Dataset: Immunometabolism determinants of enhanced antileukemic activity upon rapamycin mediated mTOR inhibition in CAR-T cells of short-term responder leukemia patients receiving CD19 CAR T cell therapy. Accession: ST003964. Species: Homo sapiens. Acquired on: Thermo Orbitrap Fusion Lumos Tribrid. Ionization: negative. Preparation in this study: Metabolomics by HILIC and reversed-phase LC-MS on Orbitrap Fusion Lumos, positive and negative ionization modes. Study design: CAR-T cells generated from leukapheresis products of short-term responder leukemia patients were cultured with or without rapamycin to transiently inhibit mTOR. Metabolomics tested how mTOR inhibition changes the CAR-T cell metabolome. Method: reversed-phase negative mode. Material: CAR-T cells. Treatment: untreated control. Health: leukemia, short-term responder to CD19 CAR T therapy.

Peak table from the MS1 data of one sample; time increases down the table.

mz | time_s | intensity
374.906 | 67 | 1.2e7
510.881 | 67 | 1.2e7
164.957 | 67 | 7.5e6
568.840 | 67 | 5.3e6
500.853 | 67 | 4.9e6
308.916 | 67 | 4.8e6
240.929 | 67 | 4.4e6
376.903 | 67 | 3.8e6
512.879 | 67 | 3.8e6
380.872 | 67 | 3.7e6
636.828 | 67 | 3.7e6
444.892 | 67 | 3.4e6
526.855 | 67 | 3.3e6
448.860 | 67 | 3.3e6
502.850 | 67 | 3.2e6
570.837 | 67 | 3.0e6
516.847 | 67 | 2.9e6
704.815 | 67 | 2.8e6
458.868 | 67 | 2.4e6
594.842 | 67 | 2.4e6
638.825 | 67 | 2.3e6
441.054 | 67 | 2.3e6
509.041 | 67 | 2.2e6
373.066 | 67 | 2.0e6
606.817 | 67 | 2.0e6
390.880 | 67 | 1.7e6
577.029 | 67 | 1.5e6
538.829 | 67 | 1.2e6
584.835 | 67 | 1.2e6
382.869 | 67 | 1.1e6
396.844 | 67 | 9.5e5
450.857 | 67 | 9.3e5
518.845 | 67 | 7.8e5
102.957 | 67 | 1.1e7
305.079 | 67 | 7.1e6
364.877 | 67 | 5.5e6
104.954 | 67 | 5.4e6
432.865 | 67 | 5.0e6
228.903 | 67 | 4.9e6
244.898 | 67 | 4.2e6
